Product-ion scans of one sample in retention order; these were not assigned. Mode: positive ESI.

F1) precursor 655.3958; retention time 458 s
163.087 3
164.907 2
190.900 3
227.159 2
262.908 2
298.180 2
317.199 2
325.173 3
338.178 4
339.183 100
340.182 14
341.195 10
343.176 2
355.177 7
356.181 3
357.195 2
653.384 43
655.398 43

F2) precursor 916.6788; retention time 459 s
86.064 4
104.076 34
166.044 4
184.050 19
216.903 3
222.069 4
240.082 4
360.216 3
401.230 3
510.392 37
511.388 15
512.392 3
530.525 3
548.537 10
549.534 3
572.349 6
573.346 4
831.552 3
898.669 17
899.679 3
913.653 4
916.683 100

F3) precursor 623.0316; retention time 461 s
287.933 4
289.929 6
331.942 9
351.949 6
393.963 19
413.969 11
415.966 9
455.982 17
457.978 5
475.989 16
477.985 31
540.003 81
541.007 9
558.015 24
623.031 100

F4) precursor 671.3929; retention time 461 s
128.925 9
186.046 12
311.146 11
323.186 69
324.193 17
325.128 20
337.166 22
338.175 49
339.144 13
339.182 74
340.182 20
341.192 10
353.200 67
354.206 27
355.179 45
355.221 11
356.183 18
357.190 20
358.199 9
371.177 31
669.379 23
671.396 100

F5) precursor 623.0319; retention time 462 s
287.934 4
289.931 5
291.926 4
329.947 4
331.945 9
351.950 8
353.946 5
373.957 4
393.963 18
413.971 14
415.965 12
455.983 17
457.980 5
475.990 21
477.985 31
478.983 4
540.004 82
541.007 9
558.014 28
559.017 4
623.032 100

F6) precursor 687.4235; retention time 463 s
128.922 2
311.159 3
313.163 2
327.165 2
337.178 3
339.155 3
339.181 5
340.188 3
353.162 3
355.177 16
356.179 4
357.157 5
359.206 2
369.195 4
371.174 7
372.177 2
373.191 7
627.372 3
641.385 2
656.404 3
685.407 32
687.424 100

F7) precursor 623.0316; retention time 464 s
269.923 4
289.930 6
331.943 9
351.951 6
353.946 4
393.963 19
413.970 11
415.966 11
455.982 16
457.980 5
475.989 17
477.985 33
478.981 5
540.004 80
541.008 9
558.014 28
623.032 100

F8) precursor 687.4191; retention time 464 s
173.107 4
253.060 3
262.908 3
282.878 3
313.175 4
327.133 4
327.182 3
338.171 5
339.189 7
343.142 4
353.198 4
355.180 25
356.185 4
357.191 6
369.192 10
371.175 16
373.190 10
643.388 4
655.388 7
684.405 3
685.409 39
687.425 100

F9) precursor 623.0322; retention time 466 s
269.923 4
289.929 6
290.914 4
331.943 9
351.950 8
393.963 18
413.970 12
415.965 13
455.983 15
475.989 20
477.984 32
478.986 4
540.003 82
541.006 9
558.015 27
623.032 100

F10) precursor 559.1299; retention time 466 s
95.054 1
121.074 1
225.049 1
227.022 1
284.996 1
357.059 2
456.763 1
497.314 1
559.130 100

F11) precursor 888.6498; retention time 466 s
104.076 43
105.081 4
158.941 4
184.051 20
368.039 5
464.350 4
482.353 24
483.363 10
492.375 3
502.496 3
510.391 23
511.387 5
512.393 5
520.509 7
544.324 5
562.328 3
572.345 5
573.361 4
587.557 3
870.646 11
871.633 6
888.649 100

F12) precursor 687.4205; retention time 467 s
163.053 4
179.085 3
249.132 3
269.108 3
311.147 4
315.145 3
325.131 6
339.143 3
339.177 6
341.123 3
343.141 3
353.157 3
355.178 26
357.155 4
357.195 3
371.174 10
373.187 12
374.185 4
559.125 4
562.122 3
685.410 23
687.426 100

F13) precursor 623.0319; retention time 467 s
269.923 4
289.931 5
290.915 4
331.942 9
351.951 6
353.946 4
393.963 19
395.959 4
413.970 11
415.965 11
455.982 16
457.979 5
475.990 18
477.986 32
540.004 84
541.006 9
558.015 26
559.016 3
623.031 100

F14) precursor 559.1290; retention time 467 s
301.049 1
357.058 1
557.337 1
557.372 1
559.129 100

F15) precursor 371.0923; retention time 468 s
73.011 21
91.025 6
128.927 6
147.040 7
149.018 10
151.001 7
167.031 11
250.954 7
265.005 5
266.984 56
267.992 12
268.964 32
281.038 17
282.040 6
283.022 11
284.997 100
285.997 21
286.995 9
299.050 41
300.050 9
355.061 14
369.191 9

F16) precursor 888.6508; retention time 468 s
104.076 36
105.080 3
166.038 3
184.052 29
292.855 2
338.175 4
464.346 3
482.357 37
483.361 7
492.378 2
502.515 3
510.390 23
511.391 9
520.508 13
521.507 5
522.508 2
544.319 5
572.346 2
587.548 4
870.637 9
871.661 5
888.650 100

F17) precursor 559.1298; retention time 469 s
111.048 2
128.924 2
559.129 100

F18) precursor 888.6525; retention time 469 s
85.067 3
86.065 3
104.076 46
105.081 3
154.986 3
184.052 30
226.931 3
327.311 3
368.041 5
482.355 34
483.358 6
502.496 4
510.389 29
511.394 5
520.506 7
521.518 4
544.319 5
572.346 6
587.553 3
870.636 7
871.639 7
888.652 100

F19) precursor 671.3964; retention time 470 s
186.044 8
188.024 69
204.057 9
311.150 29
323.185 28
324.197 20
325.127 32
337.160 8
338.176 100
339.149 20
339.181 93
340.184 16
341.197 23
353.199 48
354.169 14
354.201 20
355.176 52
356.180 15
357.195 10
371.170 16
669.378 25
671.393 70

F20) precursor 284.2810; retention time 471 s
81.035 5
88.043 7
93.039 6
95.054 6
102.060 10
105.014 4
107.056 5
119.055 4
121.073 10
131.062 6
135.053 4
149.071 4
158.128 4
159.097 4
170.087 4
175.086 4
177.141 4
183.093 4
201.142 4
228.874 4
240.253 9
284.282 100

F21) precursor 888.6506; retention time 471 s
86.066 4
104.076 38
105.080 6
154.987 2
166.042 3
184.049 18
464.351 3
482.356 36
483.357 11
492.371 3
510.388 29
511.392 14
512.407 3
520.504 5
544.308 4
562.313 3
571.190 2
572.343 5
587.548 7
870.642 7
871.641 5
888.652 100

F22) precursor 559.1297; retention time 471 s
138.942 4
158.940 6
262.236 4
278.898 5
318.892 4
369.167 4
557.372 5
557.404 7
559.130 100

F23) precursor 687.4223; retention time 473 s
161.072 3
188.020 2
249.129 5
271.115 2
311.151 4
313.167 3
325.128 5
329.159 3
337.169 3
339.144 3
339.181 3
353.160 4
354.175 2
355.181 11
369.173 3
369.199 3
371.173 6
373.186 3
373.219 2
659.436 2
685.418 16
687.425 100

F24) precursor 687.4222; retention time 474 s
171.093 6
205.103 4
271.116 4
297.133 3
311.148 5
325.132 5
339.151 4
340.194 5
341.198 3
355.179 10
357.158 4
357.193 7
358.198 3
369.201 4
371.171 16
371.205 9
373.189 15
389.189 4
627.413 3
657.370 3
685.414 34
687.423 100

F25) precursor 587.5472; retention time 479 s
128.926 4
184.869 3
201.943 3
313.166 3
339.180 4
384.836 3
558.013 9
587.549 100

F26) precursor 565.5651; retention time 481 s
128.928 5
264.246 8
281.278 11
282.265 100
283.266 20
299.296 18
300.296 9
301.302 6
309.314 24
310.298 98
311.300 15
327.326 22
328.329 11
563.293 5
565.565 10

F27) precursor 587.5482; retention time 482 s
95.060 3
147.091 3
150.147 3
158.938 3
161.112 3
264.260 3
312.825 3
355.185 3
455.977 3
558.015 7
586.042 5
587.550 100

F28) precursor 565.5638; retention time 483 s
178.091 5
209.111 6
226.935 6
233.097 5
264.269 4
267.103 5
281.283 12
282.266 93
283.268 23
299.296 25
300.291 8
309.315 13
310.300 100
311.301 21
313.166 6
327.329 21
565.569 7

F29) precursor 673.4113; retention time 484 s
186.045 12
188.022 19
200.931 15
233.133 16
299.150 9
300.155 7
311.150 16
323.185 14
324.194 10
339.185 25
345.154 7
355.178 100
356.183 12
357.195 25
358.198 8
371.173 13
372.179 12
373.190 16
652.384 7
670.437 7
671.425 82
673.412 61

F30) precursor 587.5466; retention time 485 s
153.070 3
163.053 4
198.845 3
315.182 3
346.776 3
558.011 16
587.548 100

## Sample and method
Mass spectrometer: maXis
Preparation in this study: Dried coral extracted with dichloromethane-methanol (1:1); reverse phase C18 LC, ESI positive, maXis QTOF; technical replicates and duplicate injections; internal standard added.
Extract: dichloromethane-methanol (1:1)
Method: C18 reverse phase, ESI positive, maXis
Run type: standard
Material: cembrane diterpene reference compounds
Data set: Sarcophyton coral samples from Palau
MassIVE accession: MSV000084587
